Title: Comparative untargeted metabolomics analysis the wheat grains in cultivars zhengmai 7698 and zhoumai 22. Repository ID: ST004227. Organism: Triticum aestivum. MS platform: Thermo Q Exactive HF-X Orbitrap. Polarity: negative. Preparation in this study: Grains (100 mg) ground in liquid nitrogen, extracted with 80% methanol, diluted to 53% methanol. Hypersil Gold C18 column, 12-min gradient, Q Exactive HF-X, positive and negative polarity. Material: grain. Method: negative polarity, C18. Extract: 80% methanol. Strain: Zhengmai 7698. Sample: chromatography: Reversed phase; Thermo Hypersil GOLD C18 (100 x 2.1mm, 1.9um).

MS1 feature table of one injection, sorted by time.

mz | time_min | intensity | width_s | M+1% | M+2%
473.3277 | 9.44 | 1.2e6 | 6 | - | -
382.3408 | 9.44 | 7.3e6 | 11 | 13 | -
299.2590 | 9.44 | 1.7e6 | 5 | - | -
449.3249 | 9.46 | 4.1e6 | 11 | - | -
850.4829 | 9.46 | 1.5e6 | 20 | - | -
473.2914 | 9.46 | 1.2e6 | 6 | 48 | -
439.2493 | 9.46 | 1.1e6 | 4 | - | -
399.2751 | 9.48 | 7.4e6 | 5 | 24 | -
225.2220 | 9.48 | 6.5e6 | 5 | 17 | -
407.2022 | 9.48 | 2.9e6 | 4 | 24 | -
543.1773 | 9.48 | 1.7e6 | 4 | 25 | -
413.1921 | 9.49 | 7.8e6 | 4 | 21 | -
481.1796 | 9.49 | 7.2e6 | 5 | 21 | -
549.1672 | 9.49 | 7.0e6 | 5 | 25 | -
227.2013 | 9.49 | 5.5e6 | 4 | 15 | -
295.1889 | 9.49 | 4.6e6 | 5 | 19 | -
617.1546 | 9.49 | 4.6e6 | 5 | 27 | -
685.1423 | 9.49 | 3.8e6 | 5 | 33 | -
753.1300 | 9.49 | 3.4e6 | 5 | 25 | -
407.1751 | 9.49 | 3.4e6 | 4 | 20 | -
475.1904 | 9.49 | 2.7e6 | 5 | 21 | -
821.1178 | 9.49 | 2.4e6 | 6 | 33 | -
889.1061 | 9.49 | 1.4e6 | 6 | 26 | -
475.1624 | 9.49 | 1.3e6 | 4 | - | -
450.3282 | 9.49 | 1.3e6 | 11 | - | -
611.1374 | 9.49 | 1.1e6 | 5 | - | -
543.1507 | 9.49 | 1.1e6 | 5 | - | -
989.6090 | 9.49 | 1.1e6 | 10 | 46 | -
611.1651 | 9.49 | 1.0e6 | 5 | - | -
499.1515 | 9.50 | 2.0e6 | 5 | 24 | -
567.1390 | 9.50 | 1.5e6 | 5 | - | -
431.1636 | 9.50 | 1.5e6 | 5 | - | -
635.1265 | 9.50 | 1.4e6 | 5 | - | -
357.1595 | 9.50 | 1.3e6 | 5 | - | -
447.2518 | 9.50 | 1.3e6 | 5 | - | -
703.1144 | 9.50 | 1.1e6 | 5 | - | -
363.1767 | 9.50 | 1.0e6 | 4 | - | -
619.2479 | 9.51 | 1.7e6 | 6 | 32 | -
687.2355 | 9.51 | 1.3e6 | 5 | - | -
771.1012 | 9.51 | 1.1e6 | 5 | - | -
551.2605 | 9.52 | 5.2e6 | 5 | 23 | -
327.2904 | 9.52 | 1.6e6 | 5 | - | -
623.2720 | 9.54 | 1.9e6 | 5 | 27 | -
546.2815 | 9.55 | 6.5e6 | 4 | 27 | -
459.3117 | 9.55 | 2.2e6 | 5 | 31 | -
614.2691 | 9.55 | 2.0e6 | 4 | 33 | -
819.5599 | 9.55 | 1.7e6 | 9 | - | -
682.2564 | 9.55 | 1.5e6 | 4 | - | -
413.3271 | 9.55 | 1.2e6 | 6 | - | -
248.9544 | 9.55 | 1.0e6 | 5 | - | -
367.1281 | 9.56 | 1.4e6 | 8 | - | -
395.3164 | 9.58 | 4.0e6 | 6 | 30 | -
634.3343 | 9.58 | 3.4e6 | 5 | 33 | -
282.2518 | 9.58 | 1.8e6 | 8 | - | -
702.3212 | 9.58 | 1.8e6 | 4 | 31 | -
770.3097 | 9.58 | 1.0e6 | 4 | - | -
405.1930 | 9.58 | 1.0e6 | 5 | - | -
818.5564 | 9.59 | 3.5e6 | 10 | - | -
409.2360 | 9.59 | 3.0e6 | 6 | 25 | -
326.2698 | 9.59 | 1.5e6 | 5 | - | -
465.3197 | 9.59 | 1.4e6 | 6 | - | -
1171.6374 | 9.60 | 7.6e6 | 4 | 51 | 23
1321.8892 | 9.60 | 1.7e6 | 5 | 70 | 64
1061.6781 | 9.60 | 1.4e6 | 5 | 56 | -
666.2773 | 9.60 | 1.0e6 | 6 | - | -
1103.6500 | 9.61 | 7.9e6 | 4 | 59 | 24
397.3322 | 9.61 | 5.4e6 | 6 | 27 | -
1239.6242 | 9.61 | 4.4e6 | 5 | 53 | 23
1307.6111 | 9.61 | 3.3e6 | 5 | 56 | 24
548.2971 | 9.61 | 2.3e6 | 6 | - | -
1375.5985 | 9.61 | 2.1e6 | 5 | 64 | 28
540.1037 | 9.61 | 1.9e6 | 4 | - | -
224.0688 | 9.61 | 1.9e6 | 6 | - | -
598.2889 | 9.61 | 1.5e6 | 6 | - | -
1443.5858 | 9.61 | 1.4e6 | 5 | 73 | -
584.3574 | 9.61 | 1.3e6 | 4 | - | -
606.3080 | 9.61 | 1.1e6 | 7 | - | -
530.3019 | 9.62 | 5.8e6 | 6 | 25 | 31
366.1246 | 9.62 | 5.4e6 | 8 | - | -
481.2592 | 9.62 | 3.1e6 | 5 | 36 | -
1220.2039 | 9.62 | 1.5e6 | 9 | 46 | -
221.6467 | 9.62 | 1.4e6 | 2 | - | -
435.2515 | 9.62 | 1.1e6 | 5 | - | -
446.2890 | 9.62 | 1.1e6 | 3 | - | -
734.2650 | 9.62 | 1.1e6 | 7 | - | -
806.2642 | 9.62 | 1.0e6 | 6 | - | -
1007.5917 | 9.62 | 1.0e6 | 20 | - | -
540.9935 | 9.62 | 1.0e6 | 4 | - | -
378.3012 | 9.63 | 6.6e6 | 4 | 25 | -
1084.2301 | 9.63 | 3.9e6 | 8 | 35 | -
1480.9414 | 9.63 | 3.6e6 | 6 | 90 | 47
1152.2172 | 9.63 | 2.2e6 | 9 | 43 | -
517.3376 | 9.63 | 1.6e6 | 6 | 39 | -
407.1875 | 9.63 | 1.2e6 | 11 | - | -
874.2513 | 9.63 | 1.1e6 | 6 | - | -
948.2554 | 9.64 | 6.6e6 | 8 | 36 | 11
680.6200 | 9.64 | 5.3e6 | 6 | 51 | 14
1016.2430 | 9.64 | 5.2e6 | 8 | 35 | 12
453.2647 | 9.64 | 5.1e6 | 5 | 34 | -
554.5150 | 9.64 | 4.7e6 | 6 | - | -
